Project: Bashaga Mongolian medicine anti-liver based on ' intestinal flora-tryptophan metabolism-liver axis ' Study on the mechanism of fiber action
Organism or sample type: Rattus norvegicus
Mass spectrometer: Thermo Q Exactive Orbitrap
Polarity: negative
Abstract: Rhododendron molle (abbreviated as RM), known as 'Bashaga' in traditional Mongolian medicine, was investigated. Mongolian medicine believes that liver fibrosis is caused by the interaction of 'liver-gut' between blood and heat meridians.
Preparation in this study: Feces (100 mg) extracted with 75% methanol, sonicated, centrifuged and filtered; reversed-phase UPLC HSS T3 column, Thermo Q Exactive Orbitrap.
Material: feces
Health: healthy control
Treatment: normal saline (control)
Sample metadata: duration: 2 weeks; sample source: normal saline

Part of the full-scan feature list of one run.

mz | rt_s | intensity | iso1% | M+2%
399.0838 | 202 | 2.6e5 | - | -
153.8675 | 202 | 2.3e5 | - | -
456.2824 | 202 | 2.2e5 | - | -
355.0969 | 202 | 1.8e5 | - | -
633.2568 | 202 | 1.8e5 | - | -
155.8646 | 202 | 1.8e5 | - | -
393.2861 | 202 | 1.7e5 | - | -
323.1617 | 202 | 1.6e5 | - | -
498.2561 | 202 | 1.6e5 | - | -
439.1647 | 202 | 1.6e5 | - | -
172.0970 | 202 | 1.2e5 | - | -
263.0775 | 202 | 1.0e5 | - | -
213.1128 | 202 | 1.0e5 | - | -
261.0802 | 202 | 9.2e4 | - | -
589.2674 | 202 | 8.5e4 | - | -
635.3099 | 202 | 8.3e4 | - | -
415.1973 | 202 | 8.1e4 | - | -
282.1430 | 202 | 8.0e4 | - | -
237.0803 | 205 | 4.3e5 | - | -
211.0971 | 205 | 4.1e5 | - | -
348.1664 | 205 | 3.4e5 | - | -
369.2283 | 205 | 3.4e5 | - | -
364.1614 | 205 | 3.1e5 | - | -
423.2966 | 205 | 3.1e5 | - | -
339.0943 | 205 | 2.6e5 | - | -
419.2112 | 205 | 2.6e5 | - | -
407.2652 | 205 | 2.3e5 | - | -
417.1953 | 205 | 2.1e5 | - | -
227.0922 | 205 | 2.0e5 | - | -
555.3174 | 205 | 1.6e5 | - | -
401.1271 | 205 | 1.3e5 | - | -
539.2864 | 205 | 1.0e5 | - | -
383.2078 | 207 | 5.0e5 | - | -
209.0807 | 207 | 3.7e5 | - | -
591.3192 | 207 | 3.6e5 | - | -
421.1536 | 207 | 3.4e5 | - | -
405.2496 | 207 | 3.3e5 | - | -
530.2544 | 207 | 3.1e5 | - | -
132.0736 | 207 | 3.0e5 | - | -
335.1171 | 207 | 3.0e5 | - | -
